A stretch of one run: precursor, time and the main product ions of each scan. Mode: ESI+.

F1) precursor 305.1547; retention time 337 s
95.0814/12
193.0529/7
209.0662/10
212.8546/6
232.8950/10
263.0044/10
288.9948/12
291.9109/10
303.1378/8
303.3267/10
305.1547/100

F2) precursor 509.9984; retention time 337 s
133.0836/18
229.9207/12
249.0610/12
283.8247/17
337.8741/12
380.8692/11
386.4780/17
424.8147/11
451.4848/21
454.9297/11
498.4859/28
498.5552/11
499.0190/17
507.3038/12
507.4951/100
507.9260/13
508.0027/18
508.4834/12

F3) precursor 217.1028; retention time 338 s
147.0308/7
164.9388/12
171.1083/9
189.0474/8
198.0482/6
198.9602/15
200.9188/16
217.1055/100

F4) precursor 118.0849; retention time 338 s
100.0232/12
118.0875/100

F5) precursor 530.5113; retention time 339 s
277.9340/30
284.6909/27
321.9348/20
334.9905/25
380.3727/21
389.3012/20
410.8152/21
416.7912/20
441.9844/20
449.9355/20
466.1441/36
466.8236/22
481.8080/22
483.8365/20
507.4963/100
508.0124/24
510.5063/22
518.9967/64

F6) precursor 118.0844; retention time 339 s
101.0210/14
118.0848/100

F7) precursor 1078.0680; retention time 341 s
157.0838/100
157.1366/12
158.0834/9
309.2741/10
395.3041/7
517.6122/6
663.3217/12
688.6674/7
703.7314/6
708.2100/13
720.8371/8
806.6566/6
806.9537/6
848.8752/7
871.1245/14
894.0546/7
972.3638/7
1056.9995/8

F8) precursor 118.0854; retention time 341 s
100.0219/14
118.0865/100

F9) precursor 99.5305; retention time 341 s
79.0188/63
88.0232/98
90.5266/100
97.0263/23

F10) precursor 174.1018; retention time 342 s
95.0852/100

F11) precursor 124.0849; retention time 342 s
110.5276/14
124.0872/100

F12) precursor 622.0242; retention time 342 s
103.0770/29
147.1011/26
175.1331/34
233.0767/25
309.9473/23
333.8176/23
362.8493/26
368.8868/26
399.8528/34
501.3070/29
517.2632/31
540.0059/36
547.1139/33
553.7600/26
579.3112/29
619.4012/40
620.4087/28
622.0220/100

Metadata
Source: Homo sapiens
Instrument: maXis
Extract: ethanol-water 1:1
Material: facial skin swab
Clinical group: healthy
Method: C18 reverse phase, ESI positive, maXis
Data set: Shiseido skin samples
Repository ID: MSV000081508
